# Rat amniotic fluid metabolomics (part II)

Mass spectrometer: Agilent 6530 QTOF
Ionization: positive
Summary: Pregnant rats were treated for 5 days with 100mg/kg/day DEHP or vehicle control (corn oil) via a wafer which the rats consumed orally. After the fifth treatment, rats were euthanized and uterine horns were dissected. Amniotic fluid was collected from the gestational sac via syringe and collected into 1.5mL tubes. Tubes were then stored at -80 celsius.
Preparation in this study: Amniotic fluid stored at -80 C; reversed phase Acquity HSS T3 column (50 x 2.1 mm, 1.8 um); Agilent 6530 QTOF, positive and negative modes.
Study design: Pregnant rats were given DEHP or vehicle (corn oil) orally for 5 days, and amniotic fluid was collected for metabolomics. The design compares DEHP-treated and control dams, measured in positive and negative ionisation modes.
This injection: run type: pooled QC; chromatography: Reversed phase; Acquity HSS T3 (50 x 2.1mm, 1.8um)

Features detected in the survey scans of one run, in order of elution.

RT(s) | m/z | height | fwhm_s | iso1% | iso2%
85 | 249.054 | 2.2e3 | 3 | - | -
86 | 241.154 | 6.1e3 | 21 | 19 | -
86 | 147.075 | 5.1e3 | 10 | - | -
86 | 405.187 | 2.5e3 | 7 | - | -
86 | 135.108 | 2.2e3 | 8 | - | -
87 | 142.942 | 2.7e3 | 16 | - | -
87 | 176.067 | 6.6e3 | 14 | - | -
87 | 186.112 | 5.1e3 | 9 | - | -
87 | 329.140 | 2.4e3 | 3 | - | -
88 | 454.220 | 5.1e3 | 11 | - | -
88 | 203.053 | 4.9e3 | 17 | - | -
88 | 448.210 | 3.8e3 | 9 | - | -
88 | 166.073 | 3.2e3 | 8 | - | -
88 | 385.128 | 2.6e3 | 6 | - | -
88 | 438.253 | 2.1e3 | 10 | - | -
88 | 216.055 | 7.9e3 | 14 | - | -
88 | 188.055 | 2.2e3 | 8 | - | -
88 | 136.064 | 2.0e3 | 5 | - | -
89 | 433.242 | 7.2e3 | 10 | 22 | -
89 | 231.084 | 4.9e3 | 11 | - | -
89 | 418.249 | 2.0e3 | 10 | - | -
89 | 366.691 | 1.9e3 | 9 | - | -
90 | 258.108 | 3.9e3 | 8 | - | -
90 | 112.051 | 3.7e3 | 8 | - | -
90 | 269.090 | 2.7e3 | 20 | - | -
90 | 88.103 | 3.9e3 | 13 | - | -
91 | 280.092 | 4.2e3 | 9 | - | -
92 | 285.177 | 4.0e3 | 9 | - | -
92 | 470.190 | 2.4e3 | 10 | - | -
92 | 329.143 | 2.4e3 | 6 | - | -
92 | 285.179 | 4.2e3 | 9 | - | -
92 | 347.149 | 4.1e3 | 10 | - | -
92 | 476.202 | 2.2e3 | 11 | - | -
92 | 549.344 | 2.0e3 | 10 | - | -
93 | 301.144 | 7.3e3 | 10 | 19 | -
93 | 399.112 | 7.0e3 | 12 | 20 | -
93 | 421.095 | 3.5e3 | 14 | - | -
93 | 228.085 | 5.2e3 | 5 | - | -
93 | 447.203 | 2.9e3 | 10 | - | -
94 | 146.081 | 7.6e3 | 8 | - | -
94 | 147.107 | 4.9e3 | 3 | - | -
94 | 431.212 | 3.3e3 | 6 | - | -
94 | 274.093 | 2.3e3 | 5 | - | -
94 | 405.191 | 3.0e3 | 10 | - | -
94 | 269.088 | 2.1e3 | 4 | - | -
95 | 251.064 | 6.5e3 | 12 | - | -
95 | 274.096 | 2.8e3 | 17 | - | -
95 | 247.049 | 2.3e3 | 3 | - | -
95 | 291.071 | 1.1e4 | 18 | - | -
95 | 307.045 | 3.6e3 | 15 | - | -
95 | 306.129 | 2.0e3 | 7 | - | -
96 | 184.029 | 2.1e3 | 4 | - | -
96 | 142.999 | 2.1e3 | 3 | - | -
96 | 218.139 | 8.3e3 | 5 | - | -
97 | 128.070 | 3.7e3 | 23 | - | -
97 | 129.065 | 2.2e3 | 4 | - | -
98 | 151.060 | 2.9e3 | 6 | - | -
98 | 80.949 | 2.1e3 | 5 | - | -
99 | 105.529 | 1.1e4 | 6 | - | -
99 | 215.027 | 9.2e3 | 6 | - | -
99 | 150.052 | 7.4e3 | 5 | - | -
99 | 85.014 | 3.9e3 | 6 | - | -
99 | 299.092 | 2.0e3 | 4 | - | -
100 | 176.051 | 6.5e3 | 11 | - | -
100 | 130.075 | 5.4e3 | 7 | - | -
100 | 140.069 | 2.7e3 | 11 | - | -
100 | 144.065 | 2.2e3 | 4 | - | -
100 | 126.039 | 8.4e3 | 4 | - | -
102 | 72.081 | 6.4e3 | 47 | - | -
102 | 194.117 | 5.0e3 | 47 | - | -
102 | 152.066 | 2.9e3 | 42 | - | -
102 | 147.075 | 3.7e3 | 23 | - | -
102 | 174.991 | 2.7e3 | 34 | - | -
103 | 177.949 | 2.5e3 | 38 | - | -
103 | 145.046 | 2.2e3 | 9 | - | -
104 | 203.077 | 3.1e3 | 7 | - | -
105 | 221.092 | 6.4e3 | 10 | 17 | 47
105 | 100.039 | 2.3e3 | 9 | - | -
106 | 141.102 | 2.9e3 | 5 | - | -
106 | 115.040 | 6.4e3 | 9 | - | -
106 | 151.058 | 3.8e3 | 14 | - | -
107 | 173.042 | 5.4e3 | 12 | - | -
107 | 284.102 | 2.1e3 | 5 | - | -
108 | 86.060 | 2.2e3 | 8 | - | -
108 | 284.098 | 2.1e3 | 6 | - | -
108 | 443.129 | 5.2e3 | 4 | 25 | -
110 | 145.035 | 6.7e3 | 7 | - | -
110 | 58.066 | 6.2e3 | 6 | 7 | -
110 | 186.060 | 2.0e3 | 13 | - | -
111 | 186.057 | 2.2e3 | 4 | - | -
111 | 157.084 | 3.2e3 | 7 | - | -
111 | 295.158 | 3.0e3 | 12 | - | -
112 | 206.050 | 3.8e3 | 3 | - | -
112 | 276.145 | 5.0e3 | 12 | - | -
113 | 157.083 | 3.8e3 | 8 | - | -
113 | 178.122 | 2.9e3 | 43 | - | -
113 | 144.988 | 2.4e3 | 47 | - | -
114 | 182.079 | 9.3e3 | 9 | 14 | -
115 | 182.985 | 4.2e3 | 46 | - | -
116 | 375.114 | 3.2e3 | 4 | 21 | -
116 | 297.105 | 1.9e3 | 8 | - | -
117 | 155.080 | 2.7e3 | 18 | - | -
117 | 262.165 | 2.6e3 | 15 | - | -
118 | 212.092 | 6.5e3 | 5 | - | -
119 | 126.085 | 2.2e3 | 12 | - | -
120 | 275.153 | 2.4e3 | 12 | - | -
123 | 274.155 | 3.8e3 | 19 | - | -
124 | 169.047 | 9.7e3 | 4 | - | -
124 | 145.042 | 2.3e3 | 8 | - | -
125 | 125.070 | 7.8e3 | 8 | - | -
125 | 142.098 | 3.1e3 | 9 | - | -
125 | 126.087 | 2.6e3 | 12 | - | -
128 | 229.059 | 2.5e3 | 7 | - | -
128 | 174.990 | 2.2e3 | 15 | - | -
128 | 145.045 | 2.0e3 | 15 | - | -
129 | 136.074 | 5.7e3 | 10 | - | -
129 | 187.039 | 2.8e3 | 9 | - | -
129 | 231.073 | 7.0e3 | 7 | - | -
129 | 94.066 | 5.4e3 | 8 | - | -
129 | 196.028 | 4.3e3 | 15 | 17 | -
130 | 163.086 | 3.5e3 | 9 | - | -
131 | 161.018 | 2.8e3 | 14 | - | -
133 | 245.150 | 4.8e3 | 15 | - | -
134 | 126.981 | 4.0e3 | 40 | - | -
134 | 241.155 | 3.8e3 | 5 | 23 | -
135 | 226.107 | 2.8e3 | 5 | - | -
135 | 203.052 | 2.6e3 | 30 | - | -
135 | 185.042 | 2.0e3 | 7 | - | -
135 | 97.971 | 3.0e3 | 45 | - | -
136 | 144.101 | 3.0e3 | 6 | - | -
136 | 217.155 | 2.2e3 | 8 | - | -
137 | 217.153 | 2.3e3 | 6 | - | -
137 | 178.121 | 2.0e3 | 6 | - | -
138 | 144.102 | 3.3e3 | 8 | - | -
139 | 298.115 | 1.9e3 | 4 | - | -
140 | 142.965 | 2.9e3 | 44 | - | -
140 | 158.003 | 4.9e3 | 44 | - | -
140 | 167.013 | 4.5e3 | 43 | - | -
140 | 126.981 | 3.9e3 | 3 | - | -
141 | 172.977 | 8.8e3 | 44 | - | -
141 | 320.098 | 4.0e3 | 5 | 16 | -
146 | 178.088 | 2.0e3 | 10 | - | -
146 | 248.094 | 2.5e3 | 5 | - | -
147 | 594.104 | 2.0e3 | 5 | - | -
147 | 540.178 | 1.9e3 | 7 | - | -
147 | 210.014 | 1.1e4 | 7 | 12 | -
147 | 578.130 | 1.0e4 | 6 | - | -
147 | 148.042 | 6.1e3 | 8 | - | -
147 | 737.199 | 2.8e3 | 7 | 51 | -
147 | 571.112 | 2.7e3 | 6 | - | -
147 | 467.050 | 2.6e3 | 8 | - | -
147 | 714.219 | 2.1e3 | 5 | - | -
147 | 462.609 | 2.1e3 | 6 | 55 | -
147 | 562.159 | 1.9e3 | 5 | - | -
148 | 369.079 | 1.1e4 | 8 | 23 | -
148 | 331.131 | 7.4e3 | 7 | 23 | -
148 | 397.079 | 7.1e3 | 6 | 18 | -
148 | 451.620 | 4.7e3 | 6 | 52 | -
148 | 584.147 | 3.4e3 | 7 | - | -
148 | 685.264 | 2.6e3 | 6 | - | -
148 | 542.158 | 2.2e3 | 6 | - | -
148 | 714.212 | 2.1e3 | 7 | 54 | -
148 | 93.039 | 2.0e3 | 8 | - | -
148 | 575.119 | 1.9e3 | 7 | - | -
148 | 765.201 | 5.1e3 | 6 | 48 | 21
148 | 572.118 | 4.4e3 | 7 | 40 | -
148 | 759.185 | 3.9e3 | 6 | 41 | -
148 | 550.139 | 3.5e3 | 6 | - | -
148 | 549.134 | 2.7e3 | 6 | - | -
148 | 758.182 | 1.9e3 | 7 | - | -
149 | 107.017 | 5.0e3 | 8 | - | -
149 | 169.058 | 5.0e3 | 7 | - | -
149 | 204.005 | 4.0e3 | 9 | - | -
149 | 579.132 | 3.3e3 | 7 | - | -
149 | 484.595 | 2.6e3 | 7 | - | -
150 | 320.063 | 5.9e3 | 6 | - | -
150 | 298.080 | 3.8e3 | 6 | - | -
150 | 194.082 | 2.3e3 | 10 | - | -
151 | 237.051 | 4.6e3 | 6 | - | -
151 | 175.084 | 2.7e3 | 4 | - | -
151 | 239.047 | 2.4e3 | 9 | - | -
152 | 166.977 | 4.0e3 | 3 | - | -
152 | 147.077 | 2.6e3 | 12 | - | -
152 | 86.067 | 7.5e3 | 4 | - | -
152 | 157.970 | 3.3e3 | 4 | - | -
152 | 116.038 | 2.6e3 | 10 | - | -
156 | 563.220 | 2.7e3 | 3 | 32 | -
156 | 116.070 | 3.4e3 | 58 | - | -
157 | 283.099 | 2.0e3 | 4 | - | -
157 | 199.143 | 8.9e3 | 3 | 15 | -
157 | 147.112 | 2.5e3 | 32 | - | -
158 | 127.047 | 4.3e3 | 2 | - | -
158 | 305.086 | 4.1e3 | 3 | 18 | -
158 | 222.125 | 2.4e3 | 3 | - | -
159 | 202.144 | 3.0e3 | 3 | - | -
159 | 178.121 | 2.1e3 | 26 | - | -
159 | 118.086 | 6.2e3 | 56 | - | -
160 | 182.985 | 4.8e3 | 58 | - | -
161 | 195.110 | 2.2e3 | 8 | - | -
162 | 140.068 | 2.4e3 | 30 | - | -
